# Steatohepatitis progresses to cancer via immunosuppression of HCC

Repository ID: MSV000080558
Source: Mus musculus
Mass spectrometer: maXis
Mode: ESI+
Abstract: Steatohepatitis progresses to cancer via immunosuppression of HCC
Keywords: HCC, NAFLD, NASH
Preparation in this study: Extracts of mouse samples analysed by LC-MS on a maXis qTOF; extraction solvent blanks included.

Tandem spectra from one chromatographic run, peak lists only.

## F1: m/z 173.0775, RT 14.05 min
(107.967,5)
(129.089,10)
(131.060,7)
(148.974,5)
(173.076,100)

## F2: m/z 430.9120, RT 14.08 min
(132.103,9)
(158.962,9)
(169.108,6)
(197.036,9)
(203.088,9)
(226.949,100)
(226.985,7)
(243.855,9)
(293.143,7)
(384.952,8)
(414.313,9)
(428.297,10)
(429.299,12)
(429.369,24)

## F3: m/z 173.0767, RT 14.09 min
(130.060,23)
(147.089,5)
(148.974,4)
(173.076,100)

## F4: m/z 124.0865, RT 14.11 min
(83.062,1)
(124.087,100)

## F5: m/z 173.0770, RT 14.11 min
(90.977,8)
(127.870,13)
(158.066,5)
(173.077,100)

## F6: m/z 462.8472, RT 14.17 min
(90.976,29)
(106.968,8)
(147.115,8)
(155.018,7)
(158.961,48)
(226.949,100)
(240.976,9)
(250.017,9)
(295.061,8)
(296.996,8)
(327.224,8)
(337.104,8)
(377.119,8)
(394.887,8)

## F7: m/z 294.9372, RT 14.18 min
(90.977,36)
(107.063,6)
(147.096,9)
(158.021,5)
(158.963,80)
(160.113,6)
(160.968,7)
(169.090,5)
(172.080,6)
(184.885,8)
(211.827,8)
(226.949,100)
(227.960,5)
(293.203,6)

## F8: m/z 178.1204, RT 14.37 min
(95.058,53)
(119.044,32)
(161.114,100)

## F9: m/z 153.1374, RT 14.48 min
(133.930,3)
(153.136,100)

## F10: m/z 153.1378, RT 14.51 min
(109.073,5)
(111.054,3)
(153.136,100)

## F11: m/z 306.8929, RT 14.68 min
(90.977,100)
(91.049,15)
(164.990,16)
(177.166,15)
(204.885,21)
(218.861,15)
(222.867,15)
(238.903,20)
(243.888,19)
(258.885,19)
(282.908,19)
(286.894,16)
(305.159,26)
(305.297,79)

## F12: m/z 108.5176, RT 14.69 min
(86.867,60)
(87.008,47)
(88.005,58)
(98.015,100)
(98.952,34)
(106.013,47)

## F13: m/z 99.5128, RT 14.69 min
(74.936,7)
(79.002,8)
(88.005,46)
(89.001,10)
(97.010,100)
(98.008,16)

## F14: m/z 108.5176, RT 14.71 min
(78.001,16)
(79.001,12)
(87.005,49)
(89.949,9)
(96.010,11)
(97.011,29)
(98.014,100)
(106.013,41)
(107.015,19)

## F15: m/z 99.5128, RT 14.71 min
(88.006,41)
(89.000,5)
(96.010,8)
(97.010,100)
(98.007,12)

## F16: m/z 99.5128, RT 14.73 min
(79.001,8)
(87.005,36)
(88.005,39)
(89.003,9)
(96.010,32)
(97.010,100)
(98.008,16)

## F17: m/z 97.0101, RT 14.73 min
(77.998,17)
(82.996,53)
(87.005,100)
(95.009,18)
(97.011,15)

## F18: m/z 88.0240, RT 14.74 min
(86.003,100)

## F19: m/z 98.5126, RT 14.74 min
(78.001,13)
(86.006,6)
(87.006,100)
(88.005,9)
(90.948,6)
(96.009,59)
(97.009,17)

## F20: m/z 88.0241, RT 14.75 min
(74.937,13)
(77.002,46)
(77.994,21)
(86.008,100)

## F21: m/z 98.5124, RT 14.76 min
(78.000,6)
(87.005,99)
(88.005,6)
(90.947,9)
(95.012,5)
(96.010,100)
(97.009,20)

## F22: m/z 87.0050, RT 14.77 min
(77.000,12)
(84.014,17)
(87.006,100)

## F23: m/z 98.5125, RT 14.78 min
(78.001,14)
(86.007,7)
(87.005,100)
(90.950,5)
(95.012,10)
(96.010,88)
(97.009,9)

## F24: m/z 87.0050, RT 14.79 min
(82.982,29)
(87.005,100)

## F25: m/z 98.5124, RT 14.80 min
(78.000,9)
(86.007,7)
(87.005,100)
(90.946,5)
(96.010,91)
(97.012,4)

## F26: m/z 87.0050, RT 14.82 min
(77.002,67)
(85.008,100)
(87.006,53)

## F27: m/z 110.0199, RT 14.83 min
(78.000,10)
(86.007,10)
(87.005,100)
(95.012,8)
(96.010,76)
(98.014,11)
(99.013,38)
(105.015,7)
(108.018,4)

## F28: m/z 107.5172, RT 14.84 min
(75.010,12)
(77.001,9)
(82.996,8)
(86.007,100)
(87.004,37)
(93.022,17)
(95.012,49)
(96.012,7)
(97.951,7)
(98.013,39)
(98.050,5)
(99.947,8)

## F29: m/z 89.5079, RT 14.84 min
(78.000,10)
(86.007,9)
(87.005,100)

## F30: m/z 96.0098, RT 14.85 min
(77.003,100)
(83.929,20)
(84.005,27)
(85.007,90)
(86.008,73)
(94.015,42)
(96.011,31)

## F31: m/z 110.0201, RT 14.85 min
(78.000,10)
(86.007,7)
(87.005,100)
(95.012,5)
(96.010,65)
(98.016,9)
(99.013,30)
(99.948,5)
(105.015,4)
(108.018,4)
(110.020,4)

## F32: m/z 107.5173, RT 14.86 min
(74.943,7)
(84.016,13)
(85.006,12)
(86.007,100)
(87.002,19)
(88.951,11)
(90.949,10)
(92.958,14)
(93.010,17)
(95.012,63)
(96.010,45)
(97.055,13)
(98.050,6)
(104.015,11)

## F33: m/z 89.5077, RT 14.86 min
(78.000,7)
(86.007,10)
(87.005,100)

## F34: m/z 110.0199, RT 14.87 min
(78.000,11)
(86.007,11)
(87.005,100)
(95.012,6)
(96.010,63)
(98.014,11)
(99.013,36)
(99.948,5)
(105.015,7)

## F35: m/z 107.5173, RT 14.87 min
(77.003,10)
(86.007,100)
(87.004,35)
(88.933,6)
(89.966,10)
(90.949,17)
(93.020,30)
(94.042,10)
(95.012,56)
(96.009,11)
(96.949,7)
(98.955,12)
(99.964,6)

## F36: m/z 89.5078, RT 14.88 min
(78.000,7)
(86.008,11)
(87.005,100)

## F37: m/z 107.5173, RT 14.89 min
(77.003,8)
(78.000,5)
(86.007,100)
(87.003,24)
(90.949,5)
(93.021,5)
(94.891,9)
(95.012,61)
(97.952,18)
(104.018,16)
(105.020,6)

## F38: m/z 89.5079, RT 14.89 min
(78.001,9)
(86.008,9)
(87.005,100)

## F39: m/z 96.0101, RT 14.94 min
(77.002,5)
(78.001,9)
(86.007,11)
(87.006,100)
(90.948,7)
(96.010,50)

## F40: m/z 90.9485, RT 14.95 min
(78.001,9)
(87.006,100)
(90.949,10)

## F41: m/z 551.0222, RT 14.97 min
(115.960,12)
(133.971,21)
(134.975,8)
(526.995,100)
(527.496,31)
(527.988,19)
(528.491,8)
(536.994,13)
(537.503,18)
(538.460,11)
(538.500,58)
(539.009,18)
(539.502,32)
(540.490,11)

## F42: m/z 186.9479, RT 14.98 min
(84.962,26)
(97.970,25)
(114.970,31)
(116.972,57)
(117.979,100)
(118.944,26)
(119.974,40)
(127.977,22)
(128.951,23)
(135.944,34)
(161.970,32)
(163.940,66)
(164.981,22)
(181.949,53)

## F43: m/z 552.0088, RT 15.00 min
(115.961,11)
(133.970,9)
(525.987,8)
(526.991,100)
(527.499,32)
(528.001,9)
(537.997,8)
(538.498,77)
(539.001,27)
(539.492,17)
(540.010,8)
(540.502,7)
(545.952,6)
(550.013,6)

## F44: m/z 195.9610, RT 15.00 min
(89.942,16)
(111.985,31)
(126.962,21)
(129.993,32)
(132.957,33)
(150.967,28)
(153.932,18)
(154.967,23)
(155.974,100)
(165.990,25)
(168.976,19)
(173.981,99)
(175.972,19)
(194.118,42)

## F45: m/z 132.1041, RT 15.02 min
(86.099,100)
(86.977,14)
(87.096,15)
(88.014,16)
(89.012,15)
(90.906,15)
(90.950,57)
(99.014,16)
(100.942,27)
(104.909,14)
(111.968,27)
(113.962,42)
(114.968,15)
(117.960,14)
